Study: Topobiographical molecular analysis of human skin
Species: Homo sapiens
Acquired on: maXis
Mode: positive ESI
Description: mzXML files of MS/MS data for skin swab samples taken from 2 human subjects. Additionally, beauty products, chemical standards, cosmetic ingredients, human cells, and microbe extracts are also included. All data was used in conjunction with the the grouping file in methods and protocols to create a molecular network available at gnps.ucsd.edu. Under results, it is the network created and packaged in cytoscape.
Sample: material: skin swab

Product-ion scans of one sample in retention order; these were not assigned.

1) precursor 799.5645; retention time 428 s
**VERY STRONG (70-100%)** 702.5388, 707.4894
**STRONG (30-70%)** 703.5444
**MEDIUM (10-30%)** 281.2523, 311.2947, 320.3166, 374.2274, 427.2799, 723.4757, 764.5074, 783.4718, 796.5510
**WEAK (0-10%)** 154.0751, 320.2881, 323.1052, 416.1586, 427.2097, 705.5565

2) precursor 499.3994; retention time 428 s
**VERY STRONG (70-100%)** 490.8577
**STRONG (30-70%)** 491.3599
**MEDIUM (10-30%)** 133.0859, 177.1129, 285.2842, 340.7141, 491.8624, 493.3322, 493.8376
**WEAK (0-10%)** 349.7645, 365.1753, 393.2488, 395.2328, 439.2004, 442.3021, 448.3324, 450.8134, 482.3483

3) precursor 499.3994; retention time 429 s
**VERY STRONG (70-100%)** 490.8578, 491.3592
**STRONG (30-70%)** 493.3354
**MEDIUM (10-30%)** 133.0881, 392.7475, 482.3381, 491.8573, 493.8371
**WEAK (0-10%)** 102.0714, 177.0894, 232.1293, 254.1433, 352.2458, 384.2361, 395.7329, 482.3822, 492.2985, 497.3596

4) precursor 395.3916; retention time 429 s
**VERY STRONG (70-100%)** 105.0713, 145.1004, 147.1165, 159.1157
**STRONG (30-70%)** 117.0699, 119.0854, 131.0859, 133.1014, 146.1057, 175.1474, 199.1478, 201.1598, 213.1615, 227.1788, 235.2376, 241.1936, 283.2400, 301.2935

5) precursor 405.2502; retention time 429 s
**VERY STRONG (70-100%)** 325.2703
**MEDIUM (10-30%)** 149.0212, 326.2768, 403.2346
**WEAK (0-10%)** 119.0859, 119.8508, 151.0962, 155.0960, 167.0902, 189.0741, 207.2039, 219.9874, 239.1723, 252.2035, 269.0617, 275.1683, 365.1373, 370.3185

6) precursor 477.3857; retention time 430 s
**VERY STRONG (70-100%)** 468.8461
**STRONG (30-70%)** 469.3464, 471.3216
**MEDIUM (10-30%)** 469.8483, 471.8256
**WEAK (0-10%)** 133.0890, 151.0856, 175.1020, 285.2768, 289.1610, 329.3009, 362.2238, 370.7406, 377.2175, 447.3322, 460.3294, 470.3449, 471.2184

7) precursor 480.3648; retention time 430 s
**VERY STRONG (70-100%)** 468.8464, 471.3224
**STRONG (30-70%)** 469.3471, 469.8451, 471.8244, 477.8612
**MEDIUM (10-30%)** 133.0860, 265.1658, 276.1526, 329.3053, 333.1905, 362.7216, 373.2281, 419.2197, 472.3253, 472.8152, 477.3619, 478.3688

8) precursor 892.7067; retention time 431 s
**VERY STRONG (70-100%)** 876.6364
**STRONG (30-70%)** 117.0922, 133.0838, 199.1700, 221.1360, 285.2859, 457.3301, 458.3302, 875.6265, 887.0213, 889.5209
**MEDIUM (10-30%)** 164.9639, 169.0801, 254.1839, 265.1730, 307.1922, 339.1892, 377.2564

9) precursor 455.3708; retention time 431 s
**VERY STRONG (70-100%)** 446.8323
**STRONG (30-70%)** 447.3335, 449.3094
**MEDIUM (10-30%)** 133.0849, 417.3363, 447.8294, 449.8122
**WEAK (0-10%)** 177.1121, 210.1148, 340.2128, 348.7188, 349.2234, 351.1992, 353.2220, 381.3189, 418.3378, 435.3432, 450.3174

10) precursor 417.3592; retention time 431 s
**VERY STRONG (70-100%)** 399.3284
**STRONG (30-70%)** 133.0854, 205.1948, 217.1598, 303.2776, 305.2471, 357.3149, 371.3318, 381.3161, 400.3214
**MEDIUM (10-30%)** 107.0834, 111.0763, 133.1021, 185.0849, 239.1538, 272.1491, 273.1820, 415.2939

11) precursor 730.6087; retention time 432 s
**VERY STRONG (70-100%)** 173.1534
**STRONG (30-70%)** 115.1120, 175.1309, 227.1274, 231.1949, 289.2353, 302.0463, 415.2314, 507.3551, 713.5348
**MEDIUM (10-30%)** 107.0752, 174.1588, 263.2356, 311.2976, 467.3757, 677.4630, 678.4512, 679.4400

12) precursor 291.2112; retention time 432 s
**VERY STRONG (70-100%)** 161.0598
**STRONG (30-70%)** 179.0694
**MEDIUM (10-30%)** 118.0417, 133.0651, 162.0641
**WEAK (0-10%)** 103.0574, 105.0706, 109.1029, 119.0521, 134.0660, 146.0437, 180.0755, 235.0364

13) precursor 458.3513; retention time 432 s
**VERY STRONG (70-100%)** 449.3103
**MEDIUM (10-30%)** 340.2076, 351.1983, 446.8319, 447.3318, 447.8357, 449.8109, 450.3168, 455.3465, 455.8450, 456.3475
**WEAK (0-10%)** 133.0844, 166.0894, 217.0983, 290.1686, 298.2471, 423.3519, 448.3438

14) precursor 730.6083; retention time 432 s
**VERY STRONG (70-100%)** 173.1514
**STRONG (30-70%)** 115.1088, 125.0971, 231.2005, 249.2160, 296.2990, 347.2731, 401.2621, 660.4490, 678.4636, 713.5306, 714.5340
**MEDIUM (10-30%)** 174.1549, 227.1214, 402.2238, 677.4648, 693.4227, 727.5359

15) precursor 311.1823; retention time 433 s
**VERY STRONG (70-100%)** 161.0959
**STRONG (30-70%)** 135.0457, 177.0536
**MEDIUM (10-30%)** 96.0825, 102.9659, 105.0679, 107.9699, 131.0830, 133.1006, 134.0657, 146.0752, 162.1021, 169.1602, 193.1224, 203.0993, 293.2485, 293.2893, 309.1370

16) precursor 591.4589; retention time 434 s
**VERY STRONG (70-100%)** 411.3623
**STRONG (30-70%)** 412.3653
**MEDIUM (10-30%)** 429.3717
**WEAK (0-10%)** 157.1009, 304.2603, 399.2364, 413.3666, 430.3743, 589.4252

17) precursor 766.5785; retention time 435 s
**VERY STRONG (70-100%)** 762.5819, 763.5880
**MEDIUM (10-30%)** 111.9959, 133.0843, 138.0847, 227.1342, 228.1262, 234.1532, 253.1452, 311.2950, 337.1142, 412.7828, 625.4338, 640.4390, 647.6743, 717.4405, 763.1774, 764.4191

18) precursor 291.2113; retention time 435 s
**VERY STRONG (70-100%)** 161.0599
**STRONG (30-70%)** 179.0700
**MEDIUM (10-30%)** 103.0547, 118.0432, 133.0653
**WEAK (0-10%)** 89.0378, 104.0555, 105.0700, 109.0701, 134.0658, 160.8808, 161.0927, 162.0630, 163.0613, 180.0759, 289.1390

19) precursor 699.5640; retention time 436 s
**VERY STRONG (70-100%)** 133.0844, 177.1120
**STRONG (30-70%)** 221.1405, 241.2536, 285.2753, 309.1943, 329.3033, 503.3059
**MEDIUM (10-30%)** 97.1005, 111.0814, 175.0964, 223.1495, 265.1656, 286.2781, 441.2771, 655.4935, 697.4028, 697.4373

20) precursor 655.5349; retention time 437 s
**VERY STRONG (70-100%)** 133.0860
**STRONG (30-70%)** 177.1120
**MEDIUM (10-30%)** 117.0876, 127.1485, 178.1112, 221.1394, 241.2511, 265.1638, 283.2646, 285.2769, 309.1909, 310.1906, 311.2914, 329.3080, 330.3081, 373.3280, 459.2833, 639.4659

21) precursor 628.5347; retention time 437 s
**VERY STRONG (70-100%)** 611.4713
**STRONG (30-70%)** 283.2618, 612.4751
**MEDIUM (10-30%)** 111.0449, 133.0865, 134.0865, 177.1134, 221.1359, 285.2745, 286.2823, 309.1905, 311.2954, 329.3068, 373.3333, 397.2513, 415.2500, 471.2315, 622.3910

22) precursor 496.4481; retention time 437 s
**VERY STRONG (70-100%)** 283.1762
**MEDIUM (10-30%)** 177.1099, 284.1745
**WEAK (0-10%)** 121.0115, 125.1003, 163.0747, 179.1397, 195.1287, 214.1177, 239.1479, 241.1040, 249.1408, 265.1756, 287.1085, 327.2209, 418.2336, 427.2389, 482.4016

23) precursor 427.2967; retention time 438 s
**VERY STRONG (70-100%)** 151.0965, 347.3164
**STRONG (30-70%)** 348.3185
**MEDIUM (10-30%)** 133.0863, 152.1007, 285.2749
**WEAK (0-10%)** 133.0341, 134.0881, 177.1257, 197.2273, 239.2370, 240.1604, 300.2902, 324.3358, 349.3176, 409.3506, 411.1771, 412.1667

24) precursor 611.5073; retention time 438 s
**VERY STRONG (70-100%)** 133.0847, 177.1102, 283.2661
**STRONG (30-70%)** 197.2289, 221.1393, 265.1608, 269.2458, 285.2799, 286.2765, 329.3033, 415.2554, 608.8915, 609.3598
**MEDIUM (10-30%)** 127.1489, 131.0769, 175.0983, 266.1662, 609.8885

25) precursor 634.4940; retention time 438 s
**VERY STRONG (70-100%)** 631.5110
**STRONG (30-70%)** 102.0641, 113.0484, 127.1478, 141.0654, 144.0827, 178.1194, 212.1412, 221.1462, 243.1538, 283.2618, 311.2981, 370.1771, 389.2558, 422.0155, 441.2794, 614.4831, 615.4655

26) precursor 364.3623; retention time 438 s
**VERY STRONG (70-100%)** 250.0884, 347.3148
**STRONG (30-70%)** 127.1455, 151.0956, 164.0791, 165.0892, 179.0892, 197.2276, 203.0695, 232.0743, 251.0777, 259.1112, 266.1543
**MEDIUM (10-30%)** 243.1045

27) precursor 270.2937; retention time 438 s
**VERY STRONG (70-100%)** 158.1537
**STRONG (30-70%)** 161.0979, 200.1449, 233.0625

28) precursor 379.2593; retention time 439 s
**VERY STRONG (70-100%)** 250.0861
**STRONG (30-70%)** 232.0756
**MEDIUM (10-30%)** 204.0798, 251.0898
**WEAK (0-10%)** 105.0329, 177.0690, 178.0775, 203.0724, 233.0783, 252.0947

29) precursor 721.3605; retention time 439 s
**VERY STRONG (70-100%)** 250.0856
**STRONG (30-70%)** 105.0337, 133.0869, 177.0912, 178.0932, 232.0725, 378.1985
**MEDIUM (10-30%)** 166.0881, 204.0816, 233.0812, 365.1428, 377.1925, 379.1982, 420.7708, 578.3070, 707.4963, 718.4943, 719.4402

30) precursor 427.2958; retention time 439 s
**VERY STRONG (70-100%)** 384.1929
**STRONG (30-70%)** 151.0957, 385.1961
**MEDIUM (10-30%)** 347.3130
**WEAK (0-10%)** 105.0753, 120.0840, 121.0706, 133.0854, 153.0724, 167.0980, 246.2354, 272.0685, 348.3146, 386.2008, 387.1993, 402.1930, 408.3317, 425.2142

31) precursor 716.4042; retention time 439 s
**VERY STRONG (70-100%)** 177.0912
**STRONG (30-70%)** 105.0331, 377.1967
**MEDIUM (10-30%)** 123.0434, 178.0921, 378.1998, 577.2991
**WEAK (0-10%)** 111.0448, 117.0897, 179.0954, 221.1372, 227.1240, 227.2055, 379.2029, 399.8153, 505.2437, 523.2557, 578.3018

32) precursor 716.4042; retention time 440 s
**VERY STRONG (70-100%)** 177.0909
**STRONG (30-70%)** 377.1954
**MEDIUM (10-30%)** 105.0335, 178.0945, 378.1984, 577.3032
**WEAK (0-10%)** 102.0661, 111.0444, 179.0977, 354.2994, 379.2020, 505.2399, 506.2472, 523.2518, 524.2609, 578.3044, 681.4598, 700.3524

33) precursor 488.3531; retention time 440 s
**VERY STRONG (70-100%)** 391.3425
**MEDIUM (10-30%)** 195.1226, 392.3461
**WEAK (0-10%)** 133.0860, 135.1183, 145.0986, 177.1204, 196.1230, 243.2283, 285.2377, 285.2769, 296.2949, 393.3445, 394.3480, 408.3684, 409.3664, 455.3398, 485.3435

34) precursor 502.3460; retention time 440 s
**VERY STRONG (70-100%)** 141.1133
**MEDIUM (10-30%)** 112.0865, 142.1164
**WEAK (0-10%)** 98.0589, 101.0583, 127.0782, 130.9851, 132.9699, 159.0152, 183.1238, 185.1526, 247.1133, 259.1175, 285.1747, 374.1697, 377.2024, 459.2927, 499.3459

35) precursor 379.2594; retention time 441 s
**VERY STRONG (70-100%)** 250.0862
**MEDIUM (10-30%)** 232.0756, 251.0893
**WEAK (0-10%)** 177.0691, 178.0733, 203.0735, 204.0804, 205.0809, 233.0775

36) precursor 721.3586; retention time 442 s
**VERY STRONG (70-100%)** 105.0334, 177.0900, 311.2974, 365.1357
**STRONG (30-70%)** 106.0347, 143.0892, 155.0879, 215.1371, 221.1369, 229.2116, 231.1693, 285.2183, 312.3006, 416.2599, 438.2523, 500.3361, 719.3716, 719.4495

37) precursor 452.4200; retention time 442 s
**VERY STRONG (70-100%)** 435.3680
**STRONG (30-70%)** 239.1493
**MEDIUM (10-30%)** 133.0857, 177.1110, 436.3713
**WEAK (0-10%)** 221.1382, 240.1552, 241.2514, 285.2787, 286.2810, 329.3024, 437.3740

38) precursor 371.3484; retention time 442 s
**VERY STRONG (70-100%)** 310.3099
**MEDIUM (10-30%)** 311.3142, 369.2970
**WEAK (0-10%)** 109.1008, 127.1466, 141.1621, 211.2476, 247.2373, 265.2534, 273.2810, 274.1763, 277.2829, 295.2570, 312.3160, 330.3280, 351.3351, 352.7451, 353.3017

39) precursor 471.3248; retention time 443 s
**VERY STRONG (70-100%)** 391.3424
**STRONG (30-70%)** 469.3142
**MEDIUM (10-30%)** 133.0890, 177.1096, 195.1228, 313.2798, 392.3427, 409.1994, 456.3528, 471.3303
**WEAK (0-10%)** 117.0142, 154.0775, 196.1317, 237.1839, 257.0732, 285.2795, 313.2007, 453.3699

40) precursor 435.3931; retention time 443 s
**VERY STRONG (70-100%)** 239.1482
**STRONG (30-70%)** 133.0846, 177.1103, 285.2771
**MEDIUM (10-30%)** 107.0813, 111.1189, 113.1304, 195.1274, 197.2286, 203.1815, 219.1447, 240.1539, 241.2552, 247.1752, 273.2565, 397.2033, 417.3280, 419.3563

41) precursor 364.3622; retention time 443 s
**VERY STRONG (70-100%)** 151.0967, 347.3158
**MEDIUM (10-30%)** 133.0859, 203.0692, 250.0908, 285.2808, 348.3172
**WEAK (0-10%)** 90.0644, 97.9978, 125.1371, 134.0863, 141.1654, 152.0999, 197.2250, 204.0791, 243.0981, 245.0715, 268.1004

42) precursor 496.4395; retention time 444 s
**VERY STRONG (70-100%)** 479.3919
**STRONG (30-70%)** 283.2623, 413.3234, 414.3237
**MEDIUM (10-30%)** 133.0829, 177.0896, 177.1178, 197.2240, 221.1400, 239.1506, 283.1729, 284.2645, 480.3924
**WEAK (0-10%)** 111.1139, 241.2480, 327.7170, 374.8196, 481.3953

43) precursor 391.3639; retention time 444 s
**VERY STRONG (70-100%)** 133.0853, 195.1212, 251.0471
**STRONG (30-70%)** 151.0972, 295.2598
**MEDIUM (10-30%)** 134.0887, 141.1660, 149.0247, 177.1118, 196.1252, 233.0378, 252.0523, 285.2731, 296.2657, 347.3163, 377.3412, 388.3905, 389.3983

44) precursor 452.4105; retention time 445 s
**VERY STRONG (70-100%)** 435.3678
**STRONG (30-70%)** 239.1496
**MEDIUM (10-30%)** 133.0860, 153.1633, 167.0336, 177.1106, 241.2552, 285.2767, 367.1801, 436.3634
**WEAK (0-10%)** 127.1477, 141.1125, 195.1181, 222.1363, 241.1348, 273.0321, 413.3686, 437.3694

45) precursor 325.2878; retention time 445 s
**VERY STRONG (70-100%)** 285.2815, 303.2900
**STRONG (30-70%)** 109.1091, 137.1285, 177.1600, 181.1632, 191.1602, 297.2864

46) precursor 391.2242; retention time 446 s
**VERY STRONG (70-100%)** 251.0469
**MEDIUM (10-30%)** 195.1268, 252.0556, 295.2596
**WEAK (0-10%)** 111.1181, 147.1268, 149.0212, 152.0573, 161.0851, 233.0394, 269.0574, 296.2634, 348.1969, 350.3052, 352.2450, 377.2137, 388.3914, 389.4055

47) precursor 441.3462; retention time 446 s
**VERY STRONG (70-100%)** 111.0441, 129.0526, 239.2381, 400.2910
**STRONG (30-70%)** 101.0647, 133.1028, 136.1129, 139.1497, 141.1645, 186.9748, 197.1213, 205.1598, 291.2396, 294.1614, 303.8636, 348.2860, 377.1597, 423.3582

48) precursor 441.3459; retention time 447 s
**VERY STRONG (70-100%)** 185.0804, 400.2949
**STRONG (30-70%)** 111.0434, 129.0553, 137.0563, 147.0641, 147.1076, 149.0527, 151.0961, 232.1526, 239.1414, 247.2113, 252.0424, 252.9838, 291.2329, 313.2721, 409.8111, 423.3087

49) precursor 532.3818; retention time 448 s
**VERY STRONG (70-100%)** 435.3684
**STRONG (30-70%)** 436.3712, 452.3907
**MEDIUM (10-30%)** 133.0862, 141.1118
**WEAK (0-10%)** 112.0864, 119.0951, 188.1037, 195.1251, 222.1541, 239.1501, 248.2408, 264.1437, 279.2381, 315.7251, 327.1524, 448.3233, 491.3240

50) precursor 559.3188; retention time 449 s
**VERY STRONG (70-100%)** 480.4218
**STRONG (30-70%)** 142.9380, 146.0966, 177.1104, 268.8171, 303.2256, 309.2758, 310.2828, 311.2949, 349.1995, 455.3315, 481.4297, 527.4282, 541.3932, 557.3664
**MEDIUM (10-30%)** 195.1029, 221.1351, 435.3087

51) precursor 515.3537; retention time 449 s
**VERY STRONG (70-100%)** 435.3685
**STRONG (30-70%)** 177.0907, 239.1491
**MEDIUM (10-30%)** 105.0331, 133.0862, 241.2552, 257.1689, 285.2834, 309.2794, 377.1946, 436.3690, 437.3775, 515.3502
**WEAK (0-10%)** 141.1173, 161.1357, 219.1312, 227.1269, 329.3109

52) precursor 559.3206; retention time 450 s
**VERY STRONG (70-100%)** 399.3288, 480.4359
**STRONG (30-70%)** 115.0717, 177.1115, 309.2795, 455.3303, 556.3864
**MEDIUM (10-30%)** 103.0748, 153.0501, 182.1027, 188.1079, 210.1159, 221.1152, 223.1360, 310.2798, 313.2746, 453.4271, 518.9947

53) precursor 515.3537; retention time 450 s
**VERY STRONG (70-100%)** 435.3691
**STRONG (30-70%)** 239.1455, 436.3700
**MEDIUM (10-30%)** 133.0856, 177.0902, 310.2802, 515.3506
**WEAK (0-10%)** 105.0312, 196.1233, 221.1339, 240.1499, 265.1819, 285.2746, 309.2757, 329.3053, 340.7213, 377.1960, 513.3458

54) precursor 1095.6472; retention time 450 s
**VERY STRONG (70-100%)** 559.2899
**MEDIUM (10-30%)** 457.3468, 560.2950, 561.2889
**WEAK (0-10%)** 139.0372, 183.0887, 201.9545, 309.2779, 439.3422, 458.3526, 553.2789, 555.2615, 562.3010, 563.2874, 603.3057, 605.3169, 994.6409, 1093.7401

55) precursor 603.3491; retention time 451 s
**VERY STRONG (70-100%)** 483.3600
**STRONG (30-70%)** 239.0941, 399.3263, 470.3458, 484.3683, 499.3611, 523.3611, 523.4219, 524.4522, 601.2885
**MEDIUM (10-30%)** 135.0435, 142.9372, 283.1693, 287.1522, 289.2076, 391.2858, 431.7546, 433.3341

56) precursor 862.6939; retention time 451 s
**VERY STRONG (70-100%)** 267.1606
**STRONG (30-70%)** 125.0973, 175.1125, 189.1069, 229.2026, 283.2675, 311.2979, 412.1893, 475.3706, 604.4957, 611.8256, 679.3779, 746.4091, 765.5427, 766.5485, 845.4843, 845.6105, 860.6224

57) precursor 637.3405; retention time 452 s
**VERY STRONG (70-100%)** 337.0269
**STRONG (30-70%)** 147.1156, 581.2438
**MEDIUM (10-30%)** 119.0853, 141.0689, 169.0711, 227.0478, 261.1121, 275.2146, 283.1238, 283.2625, 393.0899, 469.1273, 501.3790, 502.3757, 602.3667
**WEAK (0-10%)** 171.1754, 183.1346

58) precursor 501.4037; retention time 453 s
**VERY STRONG (70-100%)** 309.2767
**STRONG (30-70%)** 106.0675, 133.0869, 139.1475, 142.1182, 146.0871, 155.0936, 177.0959, 199.1280, 221.1495, 245.1620, 250.1964, 291.7355, 304.1301, 312.1991, 419.2102, 482.3819, 499.3701

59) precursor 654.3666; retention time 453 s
**VERY STRONG (70-100%)** 637.3046
**STRONG (30-70%)** 337.0255, 638.3071
**MEDIUM (10-30%)** 115.0527, 311.2940, 393.0819, 639.3159
**WEAK (0-10%)** 101.0244, 144.0755, 168.1044, 177.1097, 199.1280, 208.1438, 236.9729, 309.1877, 394.0879, 501.3656, 582.2336

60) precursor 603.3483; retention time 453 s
**VERY STRONG (70-100%)** 441.3163, 523.4212
**STRONG (30-70%)** 142.9377, 185.0793, 524.4301, 601.3907
**MEDIUM (10-30%)** 133.0876, 203.0929, 236.1503, 239.0834, 246.1623, 265.0954, 286.2973, 327.2033, 331.1367, 442.3278, 499.3617, 500.3689

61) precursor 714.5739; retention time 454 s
**VERY STRONG (70-100%)** 283.2631
**MEDIUM (10-30%)** 284.2660, 697.5092, 711.5046
**WEAK (0-10%)** 133.0846, 177.0914, 177.1153, 221.1374, 232.1287, 337.1061, 377.1963, 419.2225, 589.4279, 633.4560, 698.5045, 699.3680, 703.4941, 712.5137

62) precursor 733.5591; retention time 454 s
**VERY STRONG (70-100%)** 133.0845, 633.4550, 730.5715, 731.5714
**STRONG (30-70%)** 124.0817, 177.1109, 337.1092, 634.4561, 730.5088
**MEDIUM (10-30%)** 127.1469, 221.1420, 313.3172, 349.1752, 415.2316, 437.2187, 547.3616, 648.3428, 714.4248

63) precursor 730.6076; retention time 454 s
**VERY STRONG (70-100%)** 633.4550
**MEDIUM (10-30%)** 634.4554, 713.5429
**WEAK (0-10%)** 133.0863, 219.1225, 221.1392, 265.1626, 343.3264, 359.2239, 415.2440, 589.4261, 615.4391, 630.5190, 635.4620, 649.4135, 695.4695, 696.4803, 714.5427

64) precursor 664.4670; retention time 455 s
**VERY STRONG (70-100%)** 584.4727
**STRONG (30-70%)** 585.4762
**MEDIUM (10-30%)** 567.4453, 589.4307
**WEAK (0-10%)** 102.0682, 199.1714, 265.1660, 274.1767, 285.2799, 337.1026, 371.2264, 568.4589, 583.1460, 586.4748, 587.4847, 658.4407, 661.4489, 661.7661

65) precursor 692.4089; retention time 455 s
**VERY STRONG (70-100%)** 571.4184
**STRONG (30-70%)** 572.4200
**MEDIUM (10-30%)** 239.0889, 331.1730, 573.4197, 689.9968, 690.4975
**WEAK (0-10%)** 142.9367, 243.1201, 265.0995, 287.1418, 391.2839, 587.4111, 590.4283, 611.4710, 680.9789, 683.4465, 689.4841

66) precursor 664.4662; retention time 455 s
**VERY STRONG (70-100%)** 584.4728
**STRONG (30-70%)** 585.4768
**MEDIUM (10-30%)** 567.4467, 568.4536, 589.4297
**WEAK (0-10%)** 133.0859, 177.1092, 221.1339, 295.6948, 309.2744, 311.2938, 313.3137, 391.3336, 523.4133, 586.4748, 587.4859, 658.9765, 659.4631

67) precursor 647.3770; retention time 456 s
**VERY STRONG (70-100%)** 567.4420
**STRONG (30-70%)** 527.3914, 543.4019, 568.4515
**MEDIUM (10-30%)** 108.0134, 133.0877, 177.1113, 217.1453, 239.0853, 265.1631, 298.7522, 329.3068, 395.3239, 462.7036, 499.3599, 528.3907, 544.3945, 645.4427

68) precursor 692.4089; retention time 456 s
**VERY STRONG (70-100%)** 571.4193
**STRONG (30-70%)** 572.4227, 689.9937
**MEDIUM (10-30%)** 239.0897, 611.4736, 680.9742, 689.4908, 690.4883
**WEAK (0-10%)** 142.9393, 177.1109, 221.1395, 243.1231, 313.3159, 347.2529, 573.4218, 611.4052, 681.9879, 683.9620

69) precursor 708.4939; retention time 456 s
**VERY STRONG (70-100%)** 628.5000
**STRONG (30-70%)** 629.5040
**MEDIUM (10-30%)** 611.4742, 612.5046, 633.4587
**WEAK (0-10%)** 133.0860, 279.8150, 365.1397, 366.1426, 367.1107, 414.9186, 630.5023, 631.5000, 688.4980, 693.1626, 705.5081, 706.1409, 708.4843

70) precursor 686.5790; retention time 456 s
**VERY STRONG (70-100%)** 589.4290
**STRONG (30-70%)** 590.4315, 669.5158
**MEDIUM (10-30%)** 177.1114, 265.1636, 571.4182, 670.5187
**WEAK (0-10%)** 133.0860, 161.1223, 221.1393, 337.1057, 343.3155, 459.2793, 591.4355, 605.4044, 680.9843, 681.4871, 682.0085

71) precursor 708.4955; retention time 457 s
**VERY STRONG (70-100%)** 628.4992
**MEDIUM (10-30%)** 365.1352, 611.4669, 629.5039, 633.4563
**WEAK (0-10%)** 133.0821, 221.1392, 283.2567, 366.1413, 367.1129, 460.8070, 613.5039, 630.5101, 631.5162, 633.5178, 705.4140, 705.4965, 708.4860

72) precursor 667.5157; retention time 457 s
**VERY STRONG (70-100%)** 589.4300
**STRONG (30-70%)** 133.0850, 584.4700, 590.4314
**MEDIUM (10-30%)** 177.1114, 283.2647, 585.4791, 591.4299
**WEAK (0-10%)** 125.1315, 227.1217, 255.2439, 311.2966, 333.1858, 419.2207, 658.9698, 659.4667, 664.9606, 665.4664

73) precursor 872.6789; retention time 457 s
**VERY STRONG (70-100%)** 309.2805
**MEDIUM (10-30%)** 310.2836, 735.3859, 855.6017, 869.4821
**WEAK (0-10%)** 109.1011, 133.1020, 214.1237, 595.3392, 615.4510, 674.4594, 675.4614, 677.3539, 692.4845, 747.5216, 748.5372, 868.4675, 870.4813

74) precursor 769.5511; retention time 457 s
**VERY STRONG (70-100%)** 672.5255, 677.4810
**STRONG (30-70%)** 673.5267
**WEAK (0-10%)** 146.0775, 171.1010, 206.1438, 243.1708, 294.1858, 317.1472, 392.3059, 395.2791, 598.9368, 634.9623, 655.5074, 674.5320, 677.4057, 678.4908, 766.4437
